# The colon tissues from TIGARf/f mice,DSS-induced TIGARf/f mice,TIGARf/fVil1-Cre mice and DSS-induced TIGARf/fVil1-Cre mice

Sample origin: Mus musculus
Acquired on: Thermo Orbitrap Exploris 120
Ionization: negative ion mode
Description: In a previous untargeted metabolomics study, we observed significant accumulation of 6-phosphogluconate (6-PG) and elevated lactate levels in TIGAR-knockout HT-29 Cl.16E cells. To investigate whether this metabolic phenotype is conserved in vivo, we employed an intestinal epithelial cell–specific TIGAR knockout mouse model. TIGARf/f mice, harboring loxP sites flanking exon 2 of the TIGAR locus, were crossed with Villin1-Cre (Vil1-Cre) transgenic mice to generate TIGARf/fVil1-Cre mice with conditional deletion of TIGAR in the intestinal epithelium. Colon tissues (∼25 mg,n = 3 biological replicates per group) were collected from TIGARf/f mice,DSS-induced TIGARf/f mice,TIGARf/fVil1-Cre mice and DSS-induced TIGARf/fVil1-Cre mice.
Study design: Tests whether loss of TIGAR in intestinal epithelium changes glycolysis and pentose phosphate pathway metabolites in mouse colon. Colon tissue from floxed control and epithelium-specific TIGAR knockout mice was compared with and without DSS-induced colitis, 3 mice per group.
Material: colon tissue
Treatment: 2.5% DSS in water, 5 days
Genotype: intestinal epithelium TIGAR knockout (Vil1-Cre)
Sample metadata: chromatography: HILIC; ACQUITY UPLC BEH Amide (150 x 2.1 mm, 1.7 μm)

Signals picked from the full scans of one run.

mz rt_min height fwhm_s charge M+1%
836.544 2.73 2.9e5 7 - -
211.036 2.73 2.9e5 4 - -
209.104 2.73 2.3e5 5 - -
815.518 2.73 1.9e5 14 - -
845.563 2.74 9.5e5 15 1 50
171.056 2.74 8.0e5 30 - -
238.948 2.74 1.9e5 43 - -
927.566 2.74 1.7e5 15 - -
826.561 2.74 4.3e5 10 - -
240.925 2.74 2.3e5 44 - -
925.603 2.74 3.0e5 14 - -
123.056 2.74 1.8e5 11 - -
93.622 2.75 2.2e5 14 - -
319.053 2.75 1.5e5 4 - -
256.997 2.75 7.1e5 27 - -
112.986 2.75 5.3e5 45 - -
228.161 2.75 2.7e5 5 - -
445.114 2.76 1.6e5 4 - -
812.544 2.76 9.5e5 14 1 56
144.046 2.76 5.8e5 18 1 11
825.577 2.77 1.0e6 17 - -
924.593 2.77 6.7e5 15 - -
845.609 2.77 4.8e5 15 - -
141.067 2.77 4.1e5 14 - -
926.607 2.77 1.7e5 15 - -
255.124 2.77 2.0e5 34 - -
828.569 2.78 3.1e5 15 - -
146.046 2.78 2.1e5 48 - -
247.072 2.78 2.0e5 29 - -
244.073 2.79 1.4e6 7 1 14
202.062 2.79 3.1e5 7 - -
179.964 2.79 2.1e5 59 - -
802.597 2.79 1.9e5 12 - -
797.545 2.80 4.6e5 14 - -
795.532 2.80 2.3e5 15 - -
815.563 2.81 1.4e6 13 - -
829.574 2.81 2.4e5 10 - -
830.587 2.81 1.7e5 14 - -
253.145 2.82 6.5e5 36 1 18
219.956 2.82 3.9e5 65 - -
896.564 2.82 3.8e5 13 1 47
798.552 2.82 2.5e5 9 - -
200.093 2.82 2.3e5 11 - -
799.561 2.82 1.0e6 13 - -
209.155 2.82 5.6e5 41 - -
899.583 2.82 4.0e5 13 - -
470.323 2.82 3.9e5 24 - -
790.515 2.83 2.8e5 13 - -
288.996 2.83 2.2e5 54 - -
112.999 2.83 1.3e6 2 - -
819.549 2.83 1.2e6 14 1 52
225.951 2.83 7.6e5 71 - -
236.105 2.83 1.6e5 22 - -
498.355 2.83 5.4e5 33 1 33
156.103 2.83 3.0e5 11 - -
90.731 2.83 3.0e5 13 - -
269.139 2.83 2.7e5 40 - -
901.551 2.83 2.2e5 13 - -
898.579 2.84 8.2e5 13 - -
817.534 2.84 7.6e5 18 1 82
746.513 2.84 6.5e5 13 1 52
748.527 2.84 4.7e5 13 - -
800.566 2.84 4.7e5 9 1 82
442.291 2.84 2.2e5 22 - -
894.556 2.84 1.9e5 4 - -
149.046 2.84 6.1e5 18 - -
205.062 2.84 3.0e5 7 - -
786.530 2.84 3.0e5 12 - -
900.592 2.84 2.6e5 13 - -
131.035 2.85 1.0e6 16 - -
792.529 2.85 6.4e5 13 - -
117.019 2.85 3.3e5 19 - -
268.098 2.85 2.1e5 7 - -
99.009 2.85 1.6e5 22 - -
213.052 2.86 1.1e6 3 1 8
101.024 2.86 3.6e5 21 - -
803.560 2.86 2.2e5 13 - -
98.025 2.86 1.7e5 14 - -
787.532 2.86 1.6e5 6 - -
213.017 2.87 7.1e5 19 - -
215.014 2.87 2.8e5 17 - -
156.991 2.87 2.1e5 55 - -
170.046 2.87 2.6e5 4 - -
114.028 2.88 2.0e5 16 - -
912.578 2.88 1.9e5 3 1 65
764.498 2.88 1.6e5 6 - -
409.273 2.89 5.0e5 3 1 22
776.583 2.89 1.6e5 14 - -
722.513 2.90 5.4e5 12 - -
772.528 2.91 3.1e5 14 - -
766.512 2.91 3.1e5 11 - -
771.528 2.91 2.4e5 13 - -
804.572 2.91 2.1e5 13 - -
872.563 2.91 3.8e5 12 - -
791.518 2.91 3.5e5 12 - -
848.580 2.91 3.5e5 3 - -
175.952 2.91 2.1e5 16 - -
765.503 2.91 1.9e5 7 - -
773.544 2.92 4.3e5 13 1 50
776.542 2.92 2.7e5 12 - -
749.531 2.92 2.1e5 13 - -
793.534 2.92 7.7e5 13 - -
218.922 2.92 2.9e5 45 - -
902.555 2.92 1.6e5 12 - -
770.513 2.93 1.7e5 14 - -
218.999 2.93 1.6e5 40 - -
246.895 2.93 1.5e5 7 - -
819.594 2.93 8.1e5 14 1 26
821.555 2.93 4.2e5 21 1 69
216.925 2.93 3.3e5 44 - -
824.581 2.94 7.4e5 4 - -
762.529 2.94 6.7e5 10 1 53
177.040 2.94 6.5e5 25 - -
572.312 2.94 5.4e5 9 - -
174.992 2.94 5.2e5 99 - -
794.537 2.94 4.8e5 12 - -
174.060 2.94 1.5e5 6 - -
91.055 2.94 6.5e5 3 - -
575.312 2.94 3.4e5 8 - -
890.591 2.95 8.3e5 3 1 52
220.996 2.95 4.2e5 75 - -
231.978 2.96 2.9e5 64 - -
873.569 2.96 2.3e5 9 1 39
768.516 2.96 1.6e5 13 1 53
895.578 2.96 1.5e5 4 - -
892.606 2.96 7.6e5 4 1 47
888.577 2.96 6.2e5 4 1 56
852.613 2.97 5.1e5 4 1 44
569.333 2.97 1.5e5 7 - -
850.592 2.97 3.3e5 4 - -
91.055 2.98 7.3e5 2 - -
764.544 2.98 4.9e5 10 - -
163.040 2.98 7.8e5 13 1 13
849.575 2.98 3.8e5 4 - -
796.542 2.98 1.6e5 16 - -
116.929 2.99 1.3e6 2 - -
851.595 2.99 5.0e5 4 - -
948.595 2.99 3.8e5 4 1 51
950.610 2.99 3.0e5 5 - -
188.041 2.99 1.6e5 5 - -
91.055 2.99 7.0e5 11 - -
187.051 2.99 6.9e5 16 - -
869.563 2.99 5.3e5 4 1 57
871.580 2.99 3.9e5 6 - -
842.539 2.99 3.5e5 5 - -
641.091 2.99 1.8e5 123 - -
160.040 3.00 1.1e6 9 - -
847.559 3.00 6.0e5 3 - -
840.531 3.00 4.4e5 2 - -
867.548 3.00 7.9e5 3 1 56
946.579 3.00 5.5e5 3 1 58
826.600 3.00 4.8e5 4 1 60
96.065 3.00 2.0e5 3 - -
862.560 3.00 4.1e5 3 1 61
723.516 3.00 2.6e5 11 - -
569.265 3.00 1.8e5 9 - -
848.564 3.01 3.9e5 3 - -
767.517 3.01 2.3e5 9 - -
494.335 3.01 1.3e6 8 - -
531.255 3.02 2.4e5 9 - -
854.588 3.02 2.2e5 3 1 63
765.548 3.02 2.1e5 10 - -
497.335 3.02 1.5e5 3 - -
451.328 3.02 6.2e5 9 1 28
870.616 3.02 4.8e5 6 - -
239.060 3.02 1.6e5 8 - -
218.006 3.03 1.1e6 110 1 23
238.969 3.03 3.1e5 62 - -
898.533 3.03 2.7e5 3 1 59
1004.581 3.03 1.8e5 4 1 58
581.392 3.03 8.6e5 3 1 37
93.398 3.03 5.9e5 3 - -
841.535 3.03 4.5e5 5 - -
495.338 3.03 4.2e5 8 - -
925.549 3.03 3.3e5 3 1 60
93.510 3.03 3.1e5 3 - -
473.288 3.03 2.5e5 9 1 28
938.553 3.03 2.3e5 3 1 47
814.515 3.03 2.3e5 3 - -
920.563 3.03 2.2e5 3 - -
928.525 3.03 2.1e5 3 1 46
565.322 3.03 2.1e5 6 - -
533.253 3.03 1.9e5 9 - -
736.515 3.03 1.7e5 5 - -
573.315 3.03 1.7e5 9 - -
998.565 3.04 2.6e5 3 1 60
766.545 3.04 1.8e5 7 - -
901.507 3.04 1.6e5 4 1 55
537.341 3.04 1.5e5 6 - -
85.004 3.04 1.4e6 20 - -
401.087 3.04 1.2e6 3 1 22
199.910 3.04 1.9e5 40 - -
826.560 3.05 4.6e5 3 1 52
197.808 3.05 2.7e5 14 - -
871.625 3.05 1.5e5 3 - -
211.059 3.05 3.4e5 13 - -
836.544 3.05 2.5e5 3 1 59
202.987 3.05 2.2e5 64 - -
175.051 3.05 1.6e5 15 - -
176.998 3.06 2.3e5 5 - -
